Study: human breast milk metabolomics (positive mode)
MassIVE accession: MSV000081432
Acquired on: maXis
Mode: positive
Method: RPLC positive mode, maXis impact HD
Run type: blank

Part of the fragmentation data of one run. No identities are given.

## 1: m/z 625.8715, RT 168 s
623.032: 100
622.027: 22
624.033: 22
541.006: 9
558.014: 7
495.999: 6
623.144: 6
329.959: 5
540.007: 5
477.989: 5
414.968: 5
202.987: 4
353.959: 4
287.950: 4

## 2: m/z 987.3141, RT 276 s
129.101: 100
120.081: 47
187.147: 35
257.118: 32
328.151: 30
475.228: 23
121.082: 23
159.090: 23
110.070: 23
114.091: 21
86.098: 19
144.134: 19
201.089: 19
380.211: 18

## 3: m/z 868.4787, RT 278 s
129.102: 100
328.146: 58
120.080: 50
257.116: 36
110.072: 26
181.099: 24
159.090: 24
231.102: 24
142.089: 23
241.134: 21
121.087: 21
230.108: 21
202.085: 20
240.136: 19

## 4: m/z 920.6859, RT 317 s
226.119: 100
204.081: 89
127.084: 68
301.139: 68
159.092: 54
182.804: 49
555.324: 49
243.115: 49
363.132: 49
429.246: 49
572.344: 48
120.990: 47
138.053: 47
112.088: 46

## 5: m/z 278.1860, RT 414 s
149.023: 100
149.056: 15
91.056: 14
79.100: 13
121.042: 12
150.032: 11
107.968: 10
98.988: 10
172.045: 10
139.044: 9
233.012: 9
112.048: 8
205.097: 8
218.107: 8

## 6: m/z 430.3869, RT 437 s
311.296: 100
430.390: 13
335.941: 11
120.975: 10
137.096: 10
325.874: 10
175.104: 9
116.994: 9
257.116: 9
123.120: 9
176.947: 9
218.131: 9
277.231: 9
307.317: 9

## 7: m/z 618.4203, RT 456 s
540.002: 100
558.014: 70
477.998: 66
165.092: 61
393.971: 51
147.082: 36
331.949: 30
122.074: 30
125.991: 29
415.964: 28
266.923: 27
618.412: 25
133.090: 20
327.991: 20

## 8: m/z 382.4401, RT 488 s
382.440: 100
214.253: 16
166.041: 9
212.230: 8
92.059: 7
363.306: 7
321.814: 6
215.252: 6
260.092: 6
90.958: 6
322.192: 6
179.112: 6
338.317: 6
187.228: 6

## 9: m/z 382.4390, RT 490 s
382.440: 100
214.257: 38
215.257: 16
359.256: 11
170.977: 10
83.048: 10
171.131: 9
266.186: 9
309.041: 9
123.121: 9
281.187: 9
173.011: 8
197.064: 8
183.003: 8

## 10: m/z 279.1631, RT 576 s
149.026: 100
129.070: 15
219.060: 15
121.031: 13
150.029: 12
141.079: 10
125.120: 10
130.086: 9
176.147: 8
222.119: 8
81.072: 8
161.102: 8
233.897: 8
172.101: 7

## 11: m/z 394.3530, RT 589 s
394.353: 100
322.259: 21
134.099: 21
323.262: 11
251.173: 3
250.164: 2
324.265: 2
135.102: 2
134.123: 1
106.065: 1
252.172: 1
172.100: 1
149.000: 1
89.060: 1

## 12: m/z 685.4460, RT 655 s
685.445: 100
553.341: 4
184.894: 3
552.347: 3
190.902: 3
609.402: 2
417.250: 2
608.406: 2
115.081: 2
655.939: 2
354.980: 2
497.278: 2
158.966: 2
172.102: 2
